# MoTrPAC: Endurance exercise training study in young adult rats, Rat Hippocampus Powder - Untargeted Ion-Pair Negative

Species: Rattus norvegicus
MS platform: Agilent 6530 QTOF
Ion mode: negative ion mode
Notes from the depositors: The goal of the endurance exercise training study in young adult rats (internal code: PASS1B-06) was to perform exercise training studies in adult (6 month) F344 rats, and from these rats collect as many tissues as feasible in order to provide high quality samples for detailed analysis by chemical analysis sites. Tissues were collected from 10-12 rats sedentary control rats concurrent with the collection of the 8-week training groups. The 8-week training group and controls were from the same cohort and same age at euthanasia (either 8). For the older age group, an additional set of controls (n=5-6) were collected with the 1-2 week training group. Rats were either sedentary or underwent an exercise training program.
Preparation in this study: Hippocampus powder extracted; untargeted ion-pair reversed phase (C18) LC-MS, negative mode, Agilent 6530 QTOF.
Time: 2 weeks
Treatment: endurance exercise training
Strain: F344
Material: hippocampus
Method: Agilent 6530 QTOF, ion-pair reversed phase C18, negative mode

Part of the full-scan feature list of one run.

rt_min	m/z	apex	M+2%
14.92	467.275	1.3e3	-
14.92	977.422	1.2e3	-
14.92	402.266	1.1e3	-
14.94	864.124	4.1e3	-
14.94	597.261	4.0e3	-
14.94	949.097	3.1e3	-
14.94	1049.485	2.7e3	-
14.94	892.449	2.7e3	-
14.94	957.358	2.6e3	26
14.94	884.185	2.3e3	-
14.94	1119.036	2.1e3	-
14.94	969.157	2.0e3	-
14.94	1091.529	2.0e3	-
14.94	303.212	1.9e3	-
14.94	558.252	1.6e3	-
14.94	1071.464	1.5e3	-
14.94	727.537	1.5e3	-
14.94	637.202	1.4e3	-
14.94	581.281	1.4e3	-
14.94	773.207	1.2e3	-
14.94	634.236	1.1e3	-
14.95	714.244	3.8e3	-
14.95	494.261	3.4e3	-
14.95	554.259	2.1e3	-
14.95	1025.487	1.9e3	-
14.95	711.271	1.8e3	-
14.95	594.259	1.4e3	-
14.95	1132.435	1.3e3	-
14.95	1047.469	1.3e3	-
14.95	528.434	1.2e3	-
14.97	684.298	3.5e3	-
14.97	1067.531	3.3e3	-
14.97	493.303	2.2e3	-
14.97	1095.036	1.5e3	-
14.97	1152.500	1.4e3	-
14.97	667.210	1.1e3	-
15.00	972.370	1.3e3	-
15.02	496.313	4.3e3	-
15.02	1052.336	3.6e3	-
15.02	523.288	2.8e3	-
15.02	691.302	2.2e3	-
15.02	1030.208	2.1e3	-
15.02	580.117	1.9e3	-
15.02	457.237	1.3e3	-
15.02	797.420	1.2e3	-
15.04	362.238	2.3e3	-
15.04	849.203	2.0e3	-
15.04	882.533	1.9e3	-
15.04	604.353	1.8e3	-
15.04	1019.154	1.6e3	-
15.04	934.179	1.5e3	-
15.04	402.298	1.5e3	-
15.04	502.287	1.4e3	-
15.04	471.264	1.4e3	-
15.04	558.294	1.3e3	-
15.04	676.270	1.2e3	-
15.04	349.206	1.1e3	-
15.05	581.322	4.5e3	-
15.05	679.247	3.5e3	-
15.05	594.133	3.4e3	-
15.05	337.206	3.4e3	-
15.05	578.346	3.2e3	-
15.05	764.089	3.1e3	-
15.05	679.111	2.9e3	-
15.05	764.225	2.7e3	-
15.05	591.293	2.7e3	-
15.05	421.205	2.3e3	-
15.05	849.066	2.1e3	-
15.05	575.374	1.8e3	-
15.05	1103.998	1.7e3	-
15.05	1019.021	1.5e3	-
15.05	1104.132	1.4e3	-
15.05	576.377	1.4e3	-
15.07	682.286	4.3e3	-
15.07	568.253	3.1e3	-
15.07	671.354	2.1e3	-
15.07	679.304	1.8e3	-
15.07	934.043	1.8e3	-
15.07	852.238	1.5e3	-
15.07	491.324	1.4e3	-
15.07	497.315	1.4e3	-
15.07	1188.982	1.2e3	-
15.07	463.221	1.2e3	-
15.07	657.335	1.0e3	-
15.09	509.155	4.0e3	-
15.09	405.260	4.0e3	-
15.09	975.499	3.8e3	33
15.09	826.787	3.5e3	-
15.09	911.764	3.1e3	-
15.09	822.611	2.1e3	-
15.09	307.195	1.9e3	-
15.09	681.301	1.7e3	-
15.09	767.260	1.6e3	-
15.09	961.487	1.5e3	-
15.09	671.267	1.3e3	-
15.09	571.397	1.2e3	-
15.09	477.343	1.2e3	-
15.09	554.007	1.1e3	-
15.09	769.378	1.1e3	-
15.10	526.296	3.4e3	-
15.10	130.945	3.0e3	-
15.10	342.265	2.4e3	-
15.10	647.318	1.4e3	-
15.10	673.366	1.4e3	-
15.10	474.977	1.3e3	-
15.10	231.944	1.3e3	-
15.10	453.282	1.1e3	-
15.12	544.300	4.8e3	-
15.12	607.262	3.4e3	-
15.12	834.532	3.3e3	-
15.12	1052.653	3.3e3	-
15.12	708.409	2.0e3	-
15.12	919.509	1.5e3	-
15.12	711.384	1.4e3	-
15.12	508.223	1.4e3	-
15.12	694.390	1.3e3	-
15.12	564.346	1.2e3	-
15.14	604.360	1.8e3	-
15.17	982.209	4.2e3	-
15.17	573.423	2.3e3	-
15.17	475.328	1.6e3	-
15.17	729.393	1.5e3	-
15.17	618.303	1.2e3	-
15.17	1004.623	1.2e3	-
15.17	561.357	1.0e3	-
15.19	996.743	3.2e3	-
15.19	656.832	3.2e3	-
15.19	1081.719	2.6e3	-
15.19	1166.695	2.5e3	-
15.19	381.234	2.1e3	-
15.19	571.332	1.7e3	-
15.19	721.335	1.5e3	-
15.19	495.304	1.1e3	-
15.20	741.810	3.7e3	-
15.20	432.215	3.0e3	-
15.20	570.329	2.6e3	-
15.20	425.258	2.3e3	-
15.20	779.410	1.5e3	-
15.20	569.323	1.3e3	-
15.20	709.371	1.2e3	-
15.20	646.372	1.1e3	-
15.20	737.400	1.1e3	-
15.22	924.372	3.7e3	-
15.22	670.393	2.7e3	-
15.22	971.190	2.2e3	-
15.22	801.234	1.9e3	-
15.22	549.320	1.5e3	-
15.22	1141.147	1.1e3	-
15.22	527.297	1.1e3	-
15.24	563.272	3.9e3	-
15.24	527.338	3.6e3	-
15.24	1093.202	3.2e3	-
15.24	1008.226	3.0e3	-
15.24	716.258	2.8e3	-
15.24	481.332	2.8e3	-
15.24	1178.181	2.7e3	-
15.24	543.327	2.5e3	-
15.24	648.250	2.4e3	-
15.24	743.413	2.3e3	-
15.24	469.285	1.9e3	-
15.24	886.214	1.8e3	-
15.24	369.221	1.8e3	-
15.24	666.342	1.7e3	-
15.24	652.384	1.5e3	-
15.24	566.347	1.5e3	-
15.24	723.383	1.4e3	-
15.24	1056.167	1.4e3	-
15.24	772.364	1.2e3	-
15.24	141.017	1.2e3	-
15.24	758.345	1.1e3	-
15.24	760.428	1.1e3	-
15.24	459.353	1.1e3	-
15.24	740.437	1.1e3	-
15.24	632.352	1.1e3	-
15.24	641.337	1.0e3	-
15.25	1104.682	3.7e3	-
15.25	673.368	3.5e3	-
15.25	568.327	2.7e3	-
15.25	513.310	1.6e3	-
15.25	727.643	1.5e3	-
15.25	750.317	1.4e3	-
15.25	1189.663	1.3e3	-
15.25	586.339	1.2e3	-
15.27	622.234	2.3e3	-
15.27	613.289	2.2e3	-
15.27	707.211	2.1e3	-
15.27	1026.319	1.6e3	-
15.27	792.188	1.5e3	-
15.27	337.235	1.2e3	-
15.27	877.165	1.2e3	-
15.27	526.459	1.1e3	-
15.27	671.396	1.1e3	-
15.27	601.361	1.1e3	-
15.29	537.256	4.5e3	-
15.29	684.408	3.6e3	-
15.29	534.282	2.9e3	-
15.29	1080.675	2.0e3	-
15.29	616.285	1.4e3	-
15.29	472.233	1.4e3	-
15.29	529.477	1.2e3	-
